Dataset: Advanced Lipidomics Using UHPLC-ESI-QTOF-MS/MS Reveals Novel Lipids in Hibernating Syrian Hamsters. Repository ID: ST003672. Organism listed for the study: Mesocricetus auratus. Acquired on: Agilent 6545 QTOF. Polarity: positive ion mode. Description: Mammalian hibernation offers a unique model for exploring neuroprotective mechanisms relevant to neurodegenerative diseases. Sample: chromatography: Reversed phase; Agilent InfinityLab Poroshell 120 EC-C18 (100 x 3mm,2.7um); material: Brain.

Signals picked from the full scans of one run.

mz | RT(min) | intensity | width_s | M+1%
1566.224 | 11.53 | 1.1e3 | 5 | 116
974.603 | 11.53 | 9.9e2 | 7 | 48
898.697 | 11.53 | 8.0e2 | 8 | -
737.546 | 11.53 | 4.0e2 | 6 | -
1598.205 | 11.54 | 1.5e3 | 5 | 129
952.612 | 11.54 | 1.1e3 | 4 | 58
854.637 | 11.54 | 1.1e3 | 5 | 45
1592.240 | 11.54 | 8.3e2 | 4 | 113
1204.906 | 11.54 | 8.1e2 | 5 | 76
628.356 | 11.54 | 7.9e2 | 6 | -
862.699 | 11.54 | 7.3e2 | 7 | -
850.592 | 11.54 | 6.4e2 | 6 | -
908.590 | 11.54 | 5.7e2 | 7 | -
956.556 | 11.54 | 5.0e2 | 7 | 71
742.535 | 11.54 | 4.7e2 | 4 | -
911.554 | 11.54 | 3.8e2 | 6 | -
868.557 | 11.55 | 1.8e3 | 7 | -
852.587 | 11.55 | 1.4e3 | 8 | 50
918.599 | 11.55 | 1.3e3 | 7 | 50
610.540 | 11.55 | 8.4e2 | 6 | -
990.597 | 11.55 | 6.8e2 | 7 | 72
904.571 | 11.55 | 6.3e2 | 4 | 86
851.598 | 11.55 | 5.8e2 | 6 | -
977.576 | 11.55 | 4.1e2 | 6 | -
946.572 | 11.55 | 3.7e2 | 7 | 84
831.592 | 11.55 | 3.5e2 | 7 | -
165.964 | 11.55 | 3.3e2 | 8 | -
870.558 | 11.57 | 9.7e2 | 11 | 45
615.488 | 11.57 | 7.9e2 | 25 | -
793.574 | 11.57 | 4.4e2 | 6 | -
840.570 | 11.59 | 1.6e3 | 19 | 50
425.366 | 11.59 | 5.6e2 | 58 | -
917.597 | 11.59 | 3.7e2 | 6 | -
833.652 | 11.60 | 1.4e3 | 7 | -
676.634 | 11.60 | 8.9e2 | 6 | 67
600.518 | 11.60 | 4.4e2 | 8 | -
421.363 | 11.60 | 3.6e2 | 21 | -
552.484 | 11.60 | 3.3e2 | 9 | -
452.394 | 11.61 | 1.6e3 | 190 | -
612.591 | 11.61 | 9.5e2 | 5 | -
340.393 | 11.61 | 8.9e2 | 83 | -
878.631 | 11.61 | 7.8e2 | 6 | -
838.710 | 11.61 | 6.3e2 | 21 | -
737.616 | 11.61 | 5.3e2 | 8 | -
904.645 | 11.61 | 5.0e2 | 8 | -
688.520 | 11.61 | 4.9e2 | 315 | -
114.110 | 11.61 | 4.3e2 | 12 | -
327.381 | 11.61 | 4.2e2 | 19 | -
732.547 | 11.61 | 3.5e2 | 7 | -
803.626 | 11.63 | 1.7e3 | 3 | -
936.616 | 11.63 | 1.7e3 | 4 | 54
716.558 | 11.63 | 1.6e3 | 5 | 51
892.653 | 11.63 | 1.4e3 | 7 | -
555.534 | 11.63 | 1.1e3 | 5 | -
598.577 | 11.63 | 8.5e2 | 6 | -
399.354 | 11.63 | 4.6e2 | 19 | -
449.395 | 11.63 | 4.2e2 | 35 | -
389.396 | 11.63 | 4.1e2 | 21 | -
887.697 | 11.63 | 3.8e2 | 4 | -
910.551 | 11.63 | 3.8e2 | 12 | -
363.311 | 11.63 | 3.5e2 | 8 | -
449.337 | 11.65 | 1.7e3 | 29 | 37
443.305 | 11.65 | 1.6e3 | 12 | 25
912.717 | 11.65 | 1.3e3 | 3 | 57
816.550 | 11.65 | 1.1e3 | 6 | -
810.675 | 11.65 | 1.1e3 | 6 | -
457.321 | 11.65 | 1.0e3 | 13 | -
590.549 | 11.65 | 8.9e2 | 5 | -
727.583 | 11.65 | 8.5e2 | 10 | -
738.541 | 11.65 | 7.5e2 | 6 | -
858.668 | 11.65 | 7.2e2 | 7 | -
541.451 | 11.65 | 5.9e2 | 67 | -
729.597 | 11.65 | 4.7e2 | 25 | -
707.628 | 11.65 | 4.6e2 | 13 | -
670.622 | 11.65 | 4.6e2 | 6 | -
640.536 | 11.65 | 4.2e2 | 13 | -
699.552 | 11.65 | 4.1e2 | 8 | -
427.386 | 11.65 | 3.6e2 | 8 | -
774.546 | 11.65 | 3.6e2 | 7 | -
659.516 | 11.65 | 3.5e2 | 6 | -
683.595 | 11.65 | 3.4e2 | 10 | -
413.266 | 11.65 | 3.0e2 | 8 | -
754.575 | 11.66 | 1.9e3 | 6 | 67
429.289 | 11.66 | 1.5e3 | 13 | 28
369.383 | 11.66 | 1.4e3 | 55 | -
824.602 | 11.66 | 7.8e2 | 4 | -
776.560 | 11.66 | 7.6e2 | 15 | -
641.545 | 11.66 | 6.6e2 | 15 | -
157.140 | 11.66 | 4.9e2 | 21 | -
711.592 | 11.66 | 4.5e2 | 8 | -
164.128 | 11.66 | 3.7e2 | 13 | -
781.559 | 11.68 | 1.3e3 | 4 | 65
916.644 | 11.68 | 1.0e3 | 4 | -
437.352 | 11.68 | 8.1e2 | 14 | -
862.553 | 11.68 | 7.9e2 | 16 | 74
884.685 | 11.68 | 7.2e2 | 8 | -
372.320 | 11.68 | 5.8e2 | 47 | -
415.274 | 11.68 | 5.8e2 | 11 | -
497.425 | 11.68 | 5.5e2 | 65 | -
743.576 | 11.68 | 5.4e2 | 4 | -
819.677 | 11.68 | 4.9e2 | 5 | -
294.206 | 11.68 | 4.1e2 | 23 | -
727.618 | 11.68 | 3.6e2 | 6 | -
485.441 | 11.68 | 3.6e2 | 5 | -
735.573 | 11.68 | 3.4e2 | 26 | -
570.458 | 11.70 | 1.5e3 | 414 | -
840.650 | 11.70 | 1.2e3 | 9 | 49
852.690 | 11.70 | 1.1e3 | 4 | -
742.574 | 11.70 | 6.6e2 | 8 | -
868.600 | 11.70 | 4.4e2 | 7 | -
388.317 | 11.70 | 4.3e2 | 16 | -
633.582 | 11.70 | 4.0e2 | 9 | -
687.554 | 11.70 | 3.8e2 | 8 | -
358.368 | 11.70 | 3.5e2 | 19 | -
831.701 | 11.72 | 1.6e3 | 7 | -
408.368 | 11.72 | 9.2e2 | 92 | -
596.590 | 11.72 | 8.9e2 | 7 | -
419.315 | 11.72 | 8.6e2 | 27 | -
385.378 | 11.72 | 7.8e2 | 38 | -
377.329 | 11.72 | 5.7e2 | 134 | -
586.461 | 11.72 | 5.5e2 | 32 | -
405.368 | 11.72 | 5.2e2 | 50 | -
884.535 | 11.72 | 4.5e2 | 14 | -
509.497 | 11.72 | 3.9e2 | 16 | -
429.373 | 11.72 | 3.8e2 | 14 | -
580.567 | 11.74 | 1.7e3 | 8 | -
627.492 | 11.74 | 1.4e3 | 16 | -
628.498 | 11.74 | 1.0e3 | 51 | -
756.621 | 11.74 | 6.8e2 | 7 | -
268.999 | 11.74 | 6.3e2 | 14 | -
392.288 | 11.74 | 6.2e2 | 44 | -
670.632 | 11.74 | 6.2e2 | 6 | -
888.569 | 11.74 | 5.9e2 | 16 | -
370.386 | 11.74 | 5.5e2 | 20 | -
790.559 | 11.74 | 5.1e2 | 12 | -
591.464 | 11.74 | 5.0e2 | 26 | -
448.350 | 11.74 | 3.7e2 | 17 | -
128.954 | 11.74 | 3.3e2 | 7 | -
817.646 | 11.76 | 1.9e3 | 9 | -
496.421 | 11.76 | 1.4e3 | 419 | -
773.650 | 11.76 | 1.4e3 | 4 | -
527.435 | 11.76 | 7.8e2 | 110 | -
798.605 | 11.76 | 7.3e2 | 6 | 57
241.038 | 11.76 | 6.3e2 | 9 | -
743.618 | 11.76 | 6.0e2 | 50 | -
642.547 | 11.76 | 5.0e2 | 12 | -
601.480 | 11.76 | 4.6e2 | 15 | -
152.107 | 11.76 | 4.6e2 | 6 | -
312.362 | 11.76 | 3.7e2 | 16 | -
537.394 | 11.78 | 1.3e3 | 13 | -
105.029 | 11.78 | 8.0e2 | 15 | -
755.575 | 11.78 | 7.0e2 | 9 | -
579.537 | 11.78 | 5.6e2 | 8 | -
453.398 | 11.78 | 5.1e2 | 211 | -
681.484 | 11.78 | 4.1e2 | 32 | -
131.162 | 11.78 | 3.5e2 | 22 | -
371.317 | 11.80 | 1.7e3 | 58 | -
468.389 | 11.80 | 1.7e3 | 417 | 38
419.352 | 11.80 | 1.5e3 | 5 | -
395.355 | 11.80 | 5.6e2 | 42 | -
403.233 | 11.80 | 4.8e2 | 5 | -
371.163 | 11.80 | 4.4e2 | 14 | -
889.577 | 11.80 | 3.9e2 | 15 | -
726.614 | 11.80 | 3.2e2 | 15 | -
488.394 | 11.80 | 2.8e2 | 14 | -
833.610 | 11.82 | 1.5e3 | 4 | -
149.023 | 11.82 | 1.3e3 | 62 | -
447.346 | 11.82 | 1.2e3 | 28 | -
564.359 | 11.82 | 6.0e2 | 413 | -
824.517 | 11.82 | 4.6e2 | 24 | -
495.482 | 11.82 | 4.5e2 | 15 | -
544.457 | 11.82 | 3.9e2 | 11 | -
409.371 | 11.82 | 3.3e2 | 20 | -
854.718 | 11.84 | 1.6e3 | 7 | 61
727.588 | 11.84 | 1.4e3 | 13 | -
605.455 | 11.84 | 1.4e3 | 22 | -
728.600 | 11.84 | 1.1e3 | 6 | -
869.682 | 11.84 | 1.1e3 | 5 | -
494.566 | 11.84 | 7.3e2 | 23 | -
713.568 | 11.84 | 6.7e2 | 24 | -
659.406 | 11.84 | 6.5e2 | 5 | -
557.447 | 11.84 | 5.7e2 | 83 | -
551.503 | 11.86 | 1.7e3 | 3 | -
806.673 | 11.86 | 1.4e3 | 3 | 61
771.645 | 11.86 | 1.0e3 | 25 | -
742.613 | 11.86 | 7.8e2 | 27 | -
714.587 | 11.86 | 7.1e2 | 33 | -
700.571 | 11.86 | 7.1e2 | 9 | -
513.419 | 11.86 | 5.8e2 | 109 | -
571.430 | 11.86 | 4.1e2 | 12 | -
522.597 | 11.87 | 1.7e3 | 21 | -
946.656 | 11.87 | 1.4e3 | 5 | 73
881.564 | 11.87 | 1.3e3 | 25 | -
1622.293 | 11.87 | 1.3e3 | 3 | -
586.539 | 11.87 | 1.2e3 | 3 | -
588.555 | 11.87 | 5.5e2 | 8 | -
823.510 | 11.87 | 5.4e2 | 13 | -
659.516 | 11.87 | 3.8e2 | 6 | -
904.645 | 11.88 | 1.8e3 | 4 | 60
870.640 | 11.88 | 1.5e3 | 5 | 59
